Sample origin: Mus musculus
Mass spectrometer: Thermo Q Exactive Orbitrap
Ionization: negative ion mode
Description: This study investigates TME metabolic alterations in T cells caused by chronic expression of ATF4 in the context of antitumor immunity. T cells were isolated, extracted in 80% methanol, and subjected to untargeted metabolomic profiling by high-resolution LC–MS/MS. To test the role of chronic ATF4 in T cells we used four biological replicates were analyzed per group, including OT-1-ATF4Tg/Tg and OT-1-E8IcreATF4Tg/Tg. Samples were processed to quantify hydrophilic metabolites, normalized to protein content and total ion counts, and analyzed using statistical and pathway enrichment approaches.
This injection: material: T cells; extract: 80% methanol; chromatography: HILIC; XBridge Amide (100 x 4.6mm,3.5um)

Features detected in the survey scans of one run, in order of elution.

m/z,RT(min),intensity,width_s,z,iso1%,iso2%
160.950,11.34,2.0e4,15,-,-,-
128.019,11.34,1.7e4,24,-,-,-
124.004,11.34,1.7e4,40,-,-,-
89.027,11.36,2.5e5,19,-,-,-
135.045,11.36,1.2e5,341,-,-,-
760.084,11.36,1.0e5,19,1,33,-
131.084,11.36,9.6e4,66,-,-,-
416.022,11.36,9.4e4,215,-,-,-
330.870,11.36,7.4e4,10,-,-,-
292.914,11.36,3.9e4,10,-,-,-
153.031,11.36,3.9e4,51,-,-,-
241.181,11.36,2.6e4,67,-,-,-
110.899,11.36,2.2e4,25,-,-,-
89.048,11.39,1.2e5,14,-,-,-
130.128,11.39,6.1e4,10,-,-,-
89.044,11.39,5.6e4,26,-,-,-
119.031,11.39,4.5e4,46,-,-,-
91.031,11.39,4.3e4,95,-,-,-
116.068,11.42,6.5e4,26,-,-,-
157.003,11.42,4.8e4,8,-,-,-
61.020,11.42,2.5e4,8,-,-,-
356.922,11.42,2.3e4,10,-,-,-
130.082,11.45,2.0e5,78,-,-,-
156.939,11.45,2.0e5,25,-,-,-
214.049,11.45,1.8e5,20,-,-,-
156.981,11.45,1.2e5,24,-,-,-
156.968,11.45,1.1e5,12,-,-,-
149.065,11.45,7.4e4,85,-,-,-
162.957,11.45,4.7e4,24,-,-,-
165.067,11.45,4.1e4,55,-,-,-
240.135,11.45,3.0e4,56,-,-,-
213.017,11.45,3.0e4,17,-,-,-
143.083,11.45,2.9e4,36,-,-,-
152.064,11.45,2.8e4,29,-,-,-
431.037,11.45,2.4e4,10,-,-,-
207.051,11.45,2.1e4,17,-,-,-
162.077,11.48,3.9e5,779,-,-,-
228.064,11.48,3.4e5,20,1,11,9
157.197,11.48,2.8e5,15,-,-,-
156.784,11.48,2.5e5,7,-,-,-
603.004,11.48,2.0e5,17,1,19,-
506.888,11.48,1.1e5,10,-,-,-
328.900,11.48,1.1e5,17,-,-,-
212.957,11.48,8.6e4,19,-,-,-
139.976,11.48,8.6e4,20,-,-,-
172.002,11.48,8.0e4,22,-,-,-
114.980,11.48,7.8e4,20,-,-,-
230.923,11.48,7.8e4,17,-,-,-
221.067,11.48,6.3e4,319,-,-,-
97.977,11.48,6.0e4,20,-,-,-
550.896,11.48,5.9e4,12,-,-,-
700.984,11.48,5.0e4,17,-,-,-
240.952,11.48,4.9e4,15,-,-,-
108.902,11.48,4.1e4,39,-,-,-
136.942,11.48,3.8e4,17,-,-,-
229.048,11.48,3.7e4,19,-,-,-
552.875,11.48,3.6e4,12,-,-,-
130.105,11.48,3.5e4,12,-,-,-
508.886,11.48,3.4e4,10,-,-,-
208.073,11.48,3.4e4,27,-,-,-
164.954,11.48,3.2e4,13,-,-,-
258.964,11.48,2.4e4,12,-,-,-
156.982,11.51,2.9e5,12,-,-,-
158.970,11.51,1.9e5,20,-,-,-
294.903,11.51,1.9e5,19,-,-,-
210.028,11.51,1.8e5,12,-,-,-
156.937,11.51,1.7e5,19,-,-,-
157.043,11.51,1.6e5,24,-,-,-
452.901,11.51,1.2e5,15,-,-,-
156.969,11.51,1.2e5,15,-,-,-
226.012,11.51,8.5e4,17,-,-,-
254.974,11.51,8.4e4,8,-,-,-
247.984,11.51,8.1e4,8,-,-,-
151.051,11.51,6.2e4,51,-,-,-
686.816,11.51,6.1e4,12,-,-,-
382.955,11.51,3.9e4,10,-,-,-
184.986,11.51,3.9e4,13,-,-,-
262.049,11.51,3.6e4,19,-,-,-
202.012,11.51,3.4e4,22,-,-,-
220.002,11.51,2.4e4,8,-,-,-
394.859,11.51,2.4e4,20,-,-,-
408.912,11.53,2.8e5,12,-,-,-
157.000,11.53,2.3e5,20,-,-,-
548.898,11.53,1.9e5,12,-,-,-
156.786,11.53,1.7e5,17,-,-,-
392.880,11.53,1.3e5,19,-,-,-
137.996,11.53,1.1e5,22,-,-,-
157.012,11.53,9.8e4,17,-,-,-
550.877,11.53,9.3e4,13,-,-,-
490.857,11.53,9.0e4,17,-,-,-
410.910,11.53,8.7e4,13,-,-,-
354.925,11.53,8.2e4,19,-,-,-
284.979,11.53,7.7e4,17,-,-,-
181.072,11.53,7.7e4,37,-,-,-
186.018,11.53,6.4e4,19,-,-,-
338.929,11.53,5.6e4,10,-,-,-
296.901,11.53,5.4e4,12,-,-,-
588.834,11.53,5.3e4,13,-,-,-
116.068,11.53,4.9e4,10,-,-,-
426.878,11.53,4.5e4,12,-,-,-
